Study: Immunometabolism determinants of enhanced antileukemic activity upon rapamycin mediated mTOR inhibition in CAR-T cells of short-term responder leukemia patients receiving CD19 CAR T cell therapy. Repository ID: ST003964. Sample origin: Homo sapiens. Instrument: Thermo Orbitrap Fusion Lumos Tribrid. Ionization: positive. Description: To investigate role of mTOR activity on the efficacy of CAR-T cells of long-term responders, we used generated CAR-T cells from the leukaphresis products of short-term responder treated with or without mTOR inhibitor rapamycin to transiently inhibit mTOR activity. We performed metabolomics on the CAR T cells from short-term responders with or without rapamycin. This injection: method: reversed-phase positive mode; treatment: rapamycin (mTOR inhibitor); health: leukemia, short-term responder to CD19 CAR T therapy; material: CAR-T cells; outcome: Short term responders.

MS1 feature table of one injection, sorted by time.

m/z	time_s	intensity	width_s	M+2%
450.3791	963	8.8e5	4	-
532.3121	963	7.9e5	8	-
279.1584	963	7.6e5	33	-
445.2414	963	7.5e5	14	-
379.2116	963	6.3e5	9	-
200.2374	963	6.1e5	12	-
379.3208	963	5.7e5	14	-
233.1538	963	5.0e5	7	-
270.1700	963	4.9e5	5	-
115.0753	964	1.8e6	147	-
237.1487	964	1.8e6	101	-
283.1540	964	1.7e6	100	-
374.2173	964	1.7e6	66	-
133.1011	964	1.2e6	48	-
163.1117	964	1.1e6	157	-
422.2388	964	9.0e5	62	-
205.1223	964	9.0e5	49	-
463.4148	964	8.4e5	41	-
514.4468	964	8.0e5	12	-
302.1600	964	7.1e5	53	-
681.4851	964	6.9e5	14	-
243.1229	964	6.2e5	19	-
248.1701	964	5.9e5	16	-
512.3068	964	5.6e5	5	-
359.2062	964	5.4e5	19	-
368.2280	964	5.0e5	12	-
442.3892	964	4.9e5	4	-
121.0886	964	1.7e6	108	-
394.2437	964	1.5e6	26	-
295.1906	964	1.3e6	72	-
239.1643	964	1.1e6	76	-
285.1697	964	1.0e6	70	-
213.1485	964	7.4e5	45	-
225.1487	964	6.1e5	17	-
179.1430	964	5.7e5	4	-
400.2333	964	5.6e5	8	-
426.2337	964	4.6e5	5	-
101.0597	965	7.1e5	126	-
283.1904	965	6.2e5	15	-
169.1223	965	5.9e5	17	-
